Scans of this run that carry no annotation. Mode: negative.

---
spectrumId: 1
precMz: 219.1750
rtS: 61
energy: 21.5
mz_values: [57.033, 59.012, 71.012, 73.028, 83.012, 85.028, 99.007, 111.007, 112.987, 129.018, 142.998, 145.013, 173.008, 173.117, 175.075, 219.175]
intensity_values: [16, 6, 8, 10, 7, 19, 56, 21, 55, 69, 19, 6, 57, 19, 7, 999]

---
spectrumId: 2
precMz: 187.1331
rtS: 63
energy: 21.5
mz_values: [59.012, 71.012, 87.007, 87.044, 99.924, 101.059, 113.925, 115.075, 116.927, 125.096, 126.099, 129.054, 129.090, 141.091, 143.106, 169.086, 169.122, 187.133]
intensity_values: [57, 26, 25, 22, 47, 21, 23, 39, 52, 325, 21, 104, 36, 27, 101, 88, 49, 999]

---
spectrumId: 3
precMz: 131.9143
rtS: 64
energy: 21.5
mz_values: [99.924, 100.932, 115.919]
intensity_values: [194, 60, 999]

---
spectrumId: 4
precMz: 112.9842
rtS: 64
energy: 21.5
mz_values: [68.994, 112.984]
intensity_values: [999, 108]

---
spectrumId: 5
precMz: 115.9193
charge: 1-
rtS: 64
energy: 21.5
mz_values: [70.469, 99.924, 115.919]
intensity_values: [12, 97, 999]

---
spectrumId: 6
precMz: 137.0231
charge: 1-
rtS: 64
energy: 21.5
mz_values: [93.033, 108.020, 137.023]
intensity_values: [15, 15, 999]

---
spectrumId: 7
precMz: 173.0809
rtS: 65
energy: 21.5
mz_values: [57.033, 59.012, 69.033, 87.044, 99.924, 101.059, 111.080, 112.986, 115.919, 116.927, 127.111, 129.091, 142.997, 143.107, 155.070, 155.107, 171.102, 173.081]
intensity_values: [134, 825, 31, 52, 44, 26, 94, 32, 58, 47, 311, 83, 43, 30, 35, 124, 28, 999]

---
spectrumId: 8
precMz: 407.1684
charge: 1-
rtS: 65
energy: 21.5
mz_values: [68.994, 99.924, 112.984]
intensity_values: [80, 54, 999]

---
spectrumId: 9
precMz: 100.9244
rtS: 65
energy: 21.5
mz_values: [69.619, 100.924]
intensity_values: [168, 999]

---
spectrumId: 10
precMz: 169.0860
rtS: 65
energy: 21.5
mz_values: [56.999, 70.927, 71.049, 83.049, 86.940, 125.096, 169.086]
intensity_values: [32, 169, 53, 56, 32, 999, 535]

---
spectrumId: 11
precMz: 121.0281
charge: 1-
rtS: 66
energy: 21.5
mz_values: [70.629, 70.633, 121.028]
intensity_values: [11, 12, 999]

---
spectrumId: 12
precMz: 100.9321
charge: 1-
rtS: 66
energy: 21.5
mz_values: [78.017, 100.932]
intensity_values: [6, 999]

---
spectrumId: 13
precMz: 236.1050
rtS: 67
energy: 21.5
mz_values: [192.115, 218.095, 221.150, 236.105]
intensity_values: [17, 11, 13, 999]

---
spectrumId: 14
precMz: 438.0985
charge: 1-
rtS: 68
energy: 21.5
mz_values: [99.924, 100.932, 115.919, 116.927, 144.922, 171.946, 320.072, 358.087, 393.101]
intensity_values: [234, 273, 491, 178, 748, 90, 62, 160, 999]

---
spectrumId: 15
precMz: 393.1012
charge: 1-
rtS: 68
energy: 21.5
mz_values: [70.945, 70.950, 99.924, 100.924, 112.984, 115.919, 116.927, 117.927, 171.946, 172.955, 320.072, 336.031, 375.089, 393.101]
intensity_values: [7, 12, 28, 9, 6, 9, 43, 7, 124, 15, 48, 18, 19, 999]

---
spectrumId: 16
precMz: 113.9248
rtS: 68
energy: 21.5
mz_values: [68.994, 69.998, 75.055, 97.930, 98.960, 113.925]
intensity_values: [345, 340, 16, 116, 17, 999]

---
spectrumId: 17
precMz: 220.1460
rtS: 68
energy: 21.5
mz_values: [69.033, 71.049, 121.028, 134.036, 149.096, 177.091, 187.888, 220.146]
intensity_values: [12, 31, 20, 16, 16, 23, 8, 999]

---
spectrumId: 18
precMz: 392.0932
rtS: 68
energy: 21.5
mz_values: [99.924, 100.932, 115.919, 116.927, 127.956, 128.034, 142.943, 158.107, 158.831, 171.946, 210.868, 217.995, 320.071]
intensity_values: [999, 48, 126, 387, 101, 113, 68, 38, 36, 323, 36, 36, 175]

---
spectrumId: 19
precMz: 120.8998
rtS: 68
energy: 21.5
mz_values: [50.395, 64.709, 67.809, 69.107, 69.753, 70.312, 74.441, 81.323, 100.800, 101.462]
intensity_values: [141, 134, 146, 142, 152, 999, 146, 154, 128, 139]

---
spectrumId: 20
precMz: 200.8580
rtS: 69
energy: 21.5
mz_values: [59.012, 73.028, 75.007, 79.975, 87.043, 99.924, 107.983, 112.939, 115.075, 129.091, 143.107, 155.141, 156.894, 157.123, 200.858]
intensity_values: [76, 8, 14, 6, 15, 73, 8, 8, 13, 10, 34, 8, 9, 8, 999]

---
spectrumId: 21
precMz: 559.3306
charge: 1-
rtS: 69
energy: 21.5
mz_values: [265.148]
intensity_values: [999]

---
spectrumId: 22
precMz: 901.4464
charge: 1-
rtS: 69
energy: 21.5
mz_values: [265.148]
intensity_values: [999]

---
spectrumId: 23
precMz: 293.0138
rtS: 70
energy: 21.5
mz_values: [71.012, 220.146, 221.154, 236.105]
intensity_values: [70, 81, 638, 999]

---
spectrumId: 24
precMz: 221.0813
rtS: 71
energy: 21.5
mz_values: [207.138, 221.083]
intensity_values: [373, 999]

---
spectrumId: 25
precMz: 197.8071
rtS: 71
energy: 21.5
mz_values: [160.841, 162.838, 197.807]
intensity_values: [87, 238, 999]

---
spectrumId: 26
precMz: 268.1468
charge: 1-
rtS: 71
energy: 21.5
mz_values: [98.954, 224.174, 268.147]
intensity_values: [9, 17, 999]

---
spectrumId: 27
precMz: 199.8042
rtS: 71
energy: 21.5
mz_values: [70.004, 70.008, 99.924, 155.892, 162.838, 164.835, 199.804]
intensity_values: [30, 8, 9, 9, 176, 147, 999]

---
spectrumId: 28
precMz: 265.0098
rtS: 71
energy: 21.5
mz_values: [96.958]
intensity_values: [999]

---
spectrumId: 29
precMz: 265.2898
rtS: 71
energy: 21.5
mz_values: [69.538, 96.958]
intensity_values: [831, 999]

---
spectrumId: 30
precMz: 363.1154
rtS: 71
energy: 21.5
mz_values: [96.959, 178.895, 265.148]
intensity_values: [999, 141, 249]

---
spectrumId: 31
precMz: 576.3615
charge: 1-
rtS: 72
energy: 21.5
mz_values: [265.148, 266.151, 348.688]
intensity_values: [999, 133, 33]

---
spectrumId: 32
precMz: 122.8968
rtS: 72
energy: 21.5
mz_values: [53.598, 55.089, 55.124, 69.841, 69.844, 70.695, 92.218, 103.315, 111.317]
intensity_values: [69, 87, 87, 999, 171, 80, 81, 77, 90]

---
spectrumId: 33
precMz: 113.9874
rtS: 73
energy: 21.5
mz_values: [55.078, 57.053, 68.994, 69.998, 97.930, 113.988]
intensity_values: [45, 55, 999, 872, 490, 174]

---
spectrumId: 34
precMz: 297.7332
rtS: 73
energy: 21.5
mz_values: [70.973, 80.110, 130.939, 133.959, 134.893, 136.890, 222.212, 235.170, 235.212, 267.058, 297.733]
intensity_values: [171, 32, 30, 32, 999, 435, 31, 90, 35, 31, 356]

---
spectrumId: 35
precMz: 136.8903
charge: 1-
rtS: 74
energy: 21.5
mz_values: [99.924, 136.890]
intensity_values: [6, 999]

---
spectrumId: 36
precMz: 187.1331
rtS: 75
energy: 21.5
mz_values: [59.012, 60.895, 70.067, 78.096, 97.930, 98.937, 99.924, 101.059, 108.142, 112.874, 113.925, 125.096, 141.127, 143.898, 154.139, 159.892, 187.133]
intensity_values: [42, 26, 27, 27, 58, 64, 117, 27, 27, 30, 212, 304, 165, 28, 28, 28, 999]

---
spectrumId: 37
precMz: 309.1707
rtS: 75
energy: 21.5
mz_values: [99.007, 117.019, 137.096, 155.107, 167.833, 171.102, 179.106, 185.117, 193.123, 201.113, 209.118, 209.154, 219.175, 265.180, 265.217, 281.176, 291.197, 309.173]
intensity_values: [176, 24, 313, 88, 38, 694, 37, 44, 51, 40, 35, 171, 72, 36, 25, 37, 429, 999]

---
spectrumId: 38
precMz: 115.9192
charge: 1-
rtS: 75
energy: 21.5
mz_values: [99.924, 115.919]
intensity_values: [93, 999]

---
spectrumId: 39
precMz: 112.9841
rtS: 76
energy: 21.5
mz_values: [68.994, 69.393, 112.984]
intensity_values: [999, 32, 97]

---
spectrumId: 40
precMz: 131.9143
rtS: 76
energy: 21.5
mz_values: [99.924, 100.932, 115.919]
intensity_values: [171, 53, 999]

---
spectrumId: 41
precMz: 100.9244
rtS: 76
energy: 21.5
mz_values: [99.924, 100.898, 100.924, 100.932, 100.963]
intensity_values: [373, 6, 477, 999, 8]

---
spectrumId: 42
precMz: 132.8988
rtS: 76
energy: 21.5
mz_values: [69.930, 100.932, 115.919, 116.919, 132.899]
intensity_values: [36, 72, 999, 34, 134]

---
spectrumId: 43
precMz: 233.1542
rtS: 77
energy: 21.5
mz_values: [129.018, 188.941, 197.856, 233.154]
intensity_values: [25, 37, 38, 999]

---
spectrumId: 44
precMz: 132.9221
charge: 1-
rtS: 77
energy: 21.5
mz_values: [100.932, 115.919, 116.919, 132.922]
intensity_values: [72, 999, 49, 205]

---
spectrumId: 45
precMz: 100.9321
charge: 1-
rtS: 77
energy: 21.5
mz_values: [70.046, 100.932]
intensity_values: [49, 999]

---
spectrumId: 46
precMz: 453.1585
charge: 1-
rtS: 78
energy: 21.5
mz_values: [70.058, 70.956, 90.946, 98.078, 100.932, 115.919, 133.975, 158.974]
intensity_values: [796, 66, 72, 66, 108, 375, 63, 999]

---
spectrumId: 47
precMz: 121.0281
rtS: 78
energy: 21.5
mz_values: [52.879, 57.803, 62.435, 71.229, 71.233, 71.236, 100.975, 121.028]
intensity_values: [19, 21, 21, 79, 50, 42, 20, 999]

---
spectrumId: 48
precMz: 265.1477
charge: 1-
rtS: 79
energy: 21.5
mz_values: [96.958, 265.148]
intensity_values: [12, 999]

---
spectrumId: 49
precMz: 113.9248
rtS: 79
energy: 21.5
mz_values: [68.994, 69.998, 97.930, 113.925]
intensity_values: [206, 192, 109, 999]

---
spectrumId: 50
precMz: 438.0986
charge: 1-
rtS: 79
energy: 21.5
mz_values: [99.924, 100.932, 115.919, 144.922, 213.004, 259.001, 393.100]
intensity_values: [369, 228, 565, 999, 156, 141, 930]

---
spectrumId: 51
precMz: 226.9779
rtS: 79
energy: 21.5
mz_values: [53.064, 60.091, 68.994, 99.924, 112.984, 138.072, 151.929, 152.858, 217.917]
intensity_values: [39, 42, 66, 52, 999, 39, 47, 37, 48]

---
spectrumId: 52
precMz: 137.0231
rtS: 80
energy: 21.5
mz_values: [70.051, 93.033, 93.044, 137.023]
intensity_values: [701, 132, 121, 999]

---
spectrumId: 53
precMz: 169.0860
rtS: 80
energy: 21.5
mz_values: [60.048, 95.895, 125.096, 130.874, 134.893, 161.927, 169.085]
intensity_values: [74, 83, 999, 72, 196, 86, 435]

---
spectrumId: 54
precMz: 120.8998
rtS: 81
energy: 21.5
mz_values: [80.030]
intensity_values: [999]

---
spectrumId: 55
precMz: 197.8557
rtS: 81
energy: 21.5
mz_values: [71.052, 71.056, 117.989, 197.856]
intensity_values: [71, 56, 18, 999]

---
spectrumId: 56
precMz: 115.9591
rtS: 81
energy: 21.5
mz_values: [69.848, 69.852, 99.924]
intensity_values: [167, 107, 999]

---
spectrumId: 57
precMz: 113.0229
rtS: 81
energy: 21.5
mz_values: [68.994]
intensity_values: [999]

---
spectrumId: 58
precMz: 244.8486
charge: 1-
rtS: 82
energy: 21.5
mz_values: [69.986, 99.924, 180.988, 200.858]
intensity_values: [273, 226, 35, 999]

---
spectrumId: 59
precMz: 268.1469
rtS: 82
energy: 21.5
mz_values: [50.943, 52.026, 242.224, 268.147]
intensity_values: [20, 25, 21, 999]

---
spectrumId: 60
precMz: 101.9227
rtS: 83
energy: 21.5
mz_values: [99.924, 101.923]
intensity_values: [999, 327]

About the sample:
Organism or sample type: Solanum lycopersicum
Instrument: Thermo Q Exactive Plus Orbitrap
Study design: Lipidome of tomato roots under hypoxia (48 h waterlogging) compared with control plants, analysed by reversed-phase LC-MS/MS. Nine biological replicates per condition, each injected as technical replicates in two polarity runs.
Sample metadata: treatment: control (no waterlogging); strain: Moneymaker; method: C30 reversed phase, negative mode; extract: isopropanol/chloroform/methanol lipid extraction; material: roots
Data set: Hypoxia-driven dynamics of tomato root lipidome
